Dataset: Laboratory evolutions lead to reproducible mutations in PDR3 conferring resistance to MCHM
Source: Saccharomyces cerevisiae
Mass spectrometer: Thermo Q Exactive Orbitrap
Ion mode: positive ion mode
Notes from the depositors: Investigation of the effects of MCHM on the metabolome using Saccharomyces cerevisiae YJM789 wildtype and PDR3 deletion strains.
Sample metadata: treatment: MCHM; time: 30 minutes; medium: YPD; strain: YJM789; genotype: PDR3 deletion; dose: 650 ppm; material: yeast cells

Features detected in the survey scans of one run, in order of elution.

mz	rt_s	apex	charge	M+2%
131.011	211	9.4e4	-	-
83.059	212	6.4e5	-	-
83.059	212	6.2e5	-	-
608.559	212	5.1e5	2	-
652.638	212	2.8e5	-	-
83.072	212	1.9e5	-	-
243.027	212	1.6e5	-	-
314.416	212	1.5e5	-	-
272.951	212	1.4e5	-	-
489.981	212	4.0e5	-	-
489.731	212	3.9e5	2	-
170.985	212	9.4e4	-	-
612.809	213	2.8e5	-	-
649.301	213	2.6e5	-	-
612.557	213	2.1e5	2	-
743.222	213	1.4e5	-	-
120.026	213	1.0e5	-	-
102.038	214	4.5e5	-	-
317.495	214	3.2e5	-	-
238.624	214	2.1e5	-	-
158.003	215	1.0e6	-	-
238.373	215	4.3e5	-	-
306.191	215	3.3e5	-	-
548.752	215	2.3e5	2	-
284.472	215	1.9e5	-	-
505.863	215	1.2e5	-	-
351.418	215	1.1e5	-	-
100.511	215	1.1e5	-	-
251.185	215	9.9e4	-	-
125.046	215	8.7e4	-	-
162.998	216	1.0e6	-	-
90.508	216	6.0e5	-	-
285.457	216	5.3e5	-	-
210.933	216	2.7e5	-	-
549.003	216	2.6e5	-	-
412.951	216	1.4e5	-	-
261.491	216	1.3e5	-	-
243.159	216	1.1e5	-	-
93.603	216	9.4e4	-	-
146.165	216	1.7e6	1	-
